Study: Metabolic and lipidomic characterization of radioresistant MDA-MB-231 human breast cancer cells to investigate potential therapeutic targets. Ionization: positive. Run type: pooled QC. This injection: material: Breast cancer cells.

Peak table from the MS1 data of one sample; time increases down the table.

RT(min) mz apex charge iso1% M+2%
0.24 679.9 1.9e4 - - -
0.24 806.4 1.9e4 - - -
0.24 670.7 1.9e4 1 57 -
0.24 642.1 1.8e4 - - -
0.24 532.6 1.8e4 - - -
0.24 718.2 1.7e4 - - -
0.24 985.3 2.3e4 - - -
0.24 783.7 1.9e4 - - -
0.24 734.5 3.1e4 - - -
0.24 480.6 2.4e4 - - -
0.24 1036.0 2.1e4 - - -
0.24 591.2 2.0e4 - - -
0.24 834.5 1.9e4 - - -
0.24 772.5 1.7e4 - - -
0.25 532.1 2.8e4 - - -
0.25 816.3 2.3e4 - - -
0.25 824.0 2.0e4 - - -
0.25 1169.2 1.8e4 - - -
0.25 820.8 2.1e4 - - -
0.25 784.4 2.7e4 - - -
0.25 704.5 2.2e4 - - -
0.25 775.4 2.0e4 - - -
0.25 577.3 2.4e4 - - -
0.25 777.2 1.9e4 - - -
0.25 1041.9 1.9e4 1 69 -
0.25 612.7 1.8e4 - - -
0.25 621.1 1.7e4 - - -
0.25 720.1 3.0e4 - - -
0.25 595.4 2.6e4 - - -
0.25 640.8 1.7e4 - - -
0.25 599.1 1.7e4 - - -
0.26 1070.1 2.4e4 1 59 -
0.26 835.1 2.4e4 - - -
0.26 1035.4 2.2e4 1 101 -
0.26 612.9 2.2e4 - - -
0.26 608.8 2.9e4 - - -
0.26 815.2 2.6e4 - - -
0.26 775.2 2.1e4 - - -
0.26 944.9 1.8e4 - - -
0.26 809.7 2.6e4 - - -
0.26 626.9 2.3e4 - - -
0.26 776.2 2.2e4 - - -
0.26 799.5 2.1e4 - - -
0.26 730.3 2.0e4 - - -
0.26 1043.4 1.9e4 - - -
0.26 706.7 1.7e4 - - -
0.26 1054.1 1.7e4 - - -
0.26 824.7 2.4e4 - - -
0.26 671.5 1.8e4 1 67 -
0.26 703.3 2.1e4 - - -
0.26 625.5 1.8e4 - - -
0.27 595.1 3.4e4 - - -
0.27 744.5 2.2e4 - - -
0.27 895.6 3.4e4 - - -
0.27 814.0 2.0e4 - - -
0.27 748.2 1.9e4 - - -
0.27 769.3 1.8e4 - - -
0.27 1038.2 1.8e4 - - -
0.27 598.7 1.9e4 - - -
0.27 640.7 2.2e4 - - -
0.27 684.3 2.0e4 - - -
0.27 816.8 3.2e4 - - -
0.27 508.6 2.5e4 - - -
0.27 613.1 2.1e4 - - -
0.27 790.2 2.0e4 - - -
0.27 626.2 1.8e4 - - -
0.27 484.6 1.7e4 - - -
0.28 734.6 2.6e4 - - -
0.28 1035.4 2.4e4 - - -
0.28 1168.3 2.2e4 1 87 -
0.28 895.0 2.2e4 - - -
0.28 773.1 2.0e4 - - -
0.28 896.5 1.9e4 - - -
0.28 576.7 3.1e4 - - -
0.28 594.2 2.5e4 - - -
0.28 1037.0 1.8e4 - - -
0.28 708.1 1.7e4 - - -
0.28 808.2 1.7e4 - - -
0.28 733.6 2.8e4 - - -
0.28 785.5 2.6e4 - - -
0.28 703.5 2.3e4 - - -
0.28 671.1 1.8e4 - - -
0.28 813.5 1.8e4 - - -
0.28 601.0 1.7e4 - - -
0.28 821.1 2.1e4 - - -
0.28 777.4 1.7e4 - - -
0.28 1009.4 3.5e4 - - -
0.28 578.9 3.0e4 - - -
0.28 718.5 2.5e4 - - -
0.28 685.1 2.2e4 - - -
0.28 823.5 1.9e4 - - -
0.29 594.8 2.9e4 - - -
0.29 735.6 1.9e4 - - -
0.29 1037.4 1.9e4 1 95 -
0.29 806.0 1.8e4 - - -
0.29 773.1 1.7e4 - - -
0.29 504.5 2.2e4 - - -
0.29 1014.0 2.2e4 - - -
0.29 533.3 1.8e4 - - -
0.29 775.9 1.8e4 - - -
